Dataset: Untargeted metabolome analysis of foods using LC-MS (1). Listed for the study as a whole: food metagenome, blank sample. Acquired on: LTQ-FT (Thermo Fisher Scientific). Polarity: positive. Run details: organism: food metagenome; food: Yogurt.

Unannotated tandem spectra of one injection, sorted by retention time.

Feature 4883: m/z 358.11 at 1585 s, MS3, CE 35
245.091 = 999
298.263 = 78
313.274 = 69
329.918 = 192
330.554 = 43
340.128 = 84

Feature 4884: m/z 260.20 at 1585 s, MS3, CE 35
130.000 = 52
147.016 = 698
225.080 = 103
226.114 = 60
242.029 = 178
243.076 = 999

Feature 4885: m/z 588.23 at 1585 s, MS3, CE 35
326.191 = 80
328.181 = 42
346.193 = 254
358.240 = 224
441.033 = 72
534.206 = 186
552.312 = 234
569.659 = 67
570.302 = 999

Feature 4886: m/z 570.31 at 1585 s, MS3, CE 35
217.384 = 48
298.356 = 40
311.274 = 179
312.384 = 67
326.220 = 166
327.761 = 93
330.187 = 74
345.810 = 47
356.274 = 51
358.294 = 45
420.953 = 60
438.997 = 95
440.991 = 158
451.044 = 87
457.155 = 253
469.239 = 41
524.159 = 238
525.107 = 45
534.347 = 51
552.277 = 999

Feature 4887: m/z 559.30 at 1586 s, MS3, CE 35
513.499 = 41
523.463 = 101
541.402 = 999

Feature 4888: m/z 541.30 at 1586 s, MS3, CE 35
251.282 = 76
345.385 = 41
355.156 = 105
410.182 = 44
452.268 = 50
470.099 = 54
495.314 = 118
496.488 = 51
497.364 = 61
505.426 = 194
506.400 = 40
513.329 = 351
523.312 = 999
524.121 = 46

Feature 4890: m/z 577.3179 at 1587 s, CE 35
371.172 = 59
389.148 = 47
424.120 = 267
432.354 = 82
442.165 = 492
460.203 = 999
541.255 = 191
559.286 = 236

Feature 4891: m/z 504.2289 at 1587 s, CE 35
147.030 = 131
243.186 = 54
245.065 = 453
260.206 = 725
329.702 = 65
358.082 = 999
443.930 = 53
468.230 = 91
469.307 = 87
486.306 = 392
491.877 = 157

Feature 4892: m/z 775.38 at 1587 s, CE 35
490.410 = 44
513.303 = 44
523.276 = 146
531.290 = 82
541.363 = 959
559.271 = 999
561.400 = 133
757.398 = 114

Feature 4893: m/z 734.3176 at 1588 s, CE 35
346.244 = 62
358.254 = 76
439.124 = 45
457.100 = 147
475.244 = 93
504.233 = 75
534.371 = 43
552.241 = 136
560.397 = 134
570.187 = 654
588.242 = 999
698.276 = 63
716.305 = 123

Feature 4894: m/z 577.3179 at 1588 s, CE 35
371.191 = 44
389.125 = 54
424.221 = 209
425.279 = 51
432.340 = 65
442.175 = 451
443.356 = 109
460.210 = 999
461.232 = 226
541.346 = 144
542.332 = 44
559.341 = 210
560.466 = 53

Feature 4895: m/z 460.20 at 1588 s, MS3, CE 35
272.065 = 40
361.158 = 76
424.220 = 532
432.328 = 83
442.229 = 999

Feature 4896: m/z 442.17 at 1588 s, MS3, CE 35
224.270 = 43
254.116 = 71
271.999 = 43
325.026 = 44
343.043 = 321
396.463 = 46
397.254 = 95
406.190 = 221
407.173 = 100
414.095 = 49
424.232 = 999
425.133 = 174

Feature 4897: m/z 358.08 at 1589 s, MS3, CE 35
245.105 = 999
298.111 = 70
312.412 = 50
313.272 = 74
329.871 = 195
340.145 = 72

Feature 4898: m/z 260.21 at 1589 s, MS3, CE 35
85.846 = 88
130.075 = 74
146.909 = 731
225.412 = 80
226.139 = 58
242.301 = 233
243.106 = 999

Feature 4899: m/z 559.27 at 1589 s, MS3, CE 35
523.270 = 141
531.259 = 66
541.314 = 999

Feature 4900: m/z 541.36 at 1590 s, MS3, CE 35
274.155 = 52
327.296 = 46
345.325 = 52
355.200 = 46
394.171 = 44
428.231 = 44
452.209 = 41
470.276 = 45
477.650 = 57
495.224 = 112
497.202 = 43
505.399 = 111
513.356 = 330
523.256 = 999
524.307 = 61

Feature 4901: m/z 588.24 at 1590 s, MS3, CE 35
344.382 = 53
346.063 = 184
358.137 = 305
437.260 = 44
441.130 = 59
455.155 = 46
457.171 = 92
542.319 = 56
552.267 = 303
560.322 = 92
570.283 = 999

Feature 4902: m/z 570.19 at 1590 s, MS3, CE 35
243.520 = 104
291.742 = 43
326.370 = 78
338.184 = 48
346.323 = 66
358.228 = 64
374.247 = 48
437.101 = 50
455.104 = 60
457.297 = 141
524.964 = 121
534.460 = 356
542.193 = 77
552.178 = 999
552.836 = 67

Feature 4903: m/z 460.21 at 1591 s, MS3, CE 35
272.273 = 44
361.197 = 68
424.298 = 464
432.407 = 104
442.274 = 999

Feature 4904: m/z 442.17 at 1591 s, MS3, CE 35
254.226 = 43
272.239 = 105
323.950 = 92
325.039 = 59
341.122 = 108
343.110 = 412
396.251 = 77
397.084 = 159
398.324 = 74
406.238 = 301
407.202 = 58
414.231 = 104
424.208 = 999
425.309 = 213

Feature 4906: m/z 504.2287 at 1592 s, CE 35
146.936 = 152
245.097 = 272
260.237 = 701
340.161 = 41
358.043 = 999
426.522 = 41
468.294 = 50
469.340 = 47
486.193 = 479
487.022 = 59
491.762 = 136
492.455 = 106

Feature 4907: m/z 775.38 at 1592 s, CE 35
490.234 = 55
513.451 = 44
523.356 = 140
531.411 = 90
541.276 = 794
559.356 = 999
561.310 = 124
757.521 = 122

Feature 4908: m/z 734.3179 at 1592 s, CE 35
346.229 = 48
358.258 = 153
441.273 = 54
457.215 = 109
475.269 = 134
504.197 = 89
542.208 = 49
552.285 = 148
560.357 = 143
570.225 = 665
588.268 = 999
698.236 = 54
716.386 = 172

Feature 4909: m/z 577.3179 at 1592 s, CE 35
371.120 = 54
389.265 = 44
424.190 = 195
425.192 = 81
432.249 = 57
442.177 = 432
443.287 = 93
460.196 = 999
461.310 = 241
541.326 = 155
542.328 = 58
559.315 = 173
560.276 = 61

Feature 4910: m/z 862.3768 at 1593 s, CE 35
358.223 = 84
456.162 = 93
457.199 = 192
474.329 = 74
486.319 = 46
487.355 = 65
550.374 = 71
568.205 = 94
586.125 = 999
603.310 = 236
617.503 = 48
635.686 = 66
663.353 = 46
670.688 = 61
680.431 = 186
681.272 = 219
698.337 = 686
699.235 = 888
716.377 = 764
826.482 = 107
844.385 = 932
845.458 = 200

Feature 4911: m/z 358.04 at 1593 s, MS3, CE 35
245.036 = 999
298.305 = 55
313.039 = 53
329.778 = 163
330.403 = 45
340.226 = 66

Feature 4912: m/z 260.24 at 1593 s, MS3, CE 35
86.064 = 55
129.905 = 40
146.983 = 677
225.125 = 164
242.559 = 187
243.171 = 999

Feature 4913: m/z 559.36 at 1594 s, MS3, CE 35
523.260 = 171
531.371 = 54
541.389 = 999

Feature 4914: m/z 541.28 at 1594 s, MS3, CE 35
345.243 = 44
355.150 = 55
452.133 = 72
469.515 = 44
470.282 = 96
495.542 = 68
496.367 = 42
505.345 = 176
513.316 = 353
523.302 = 999
524.383 = 56
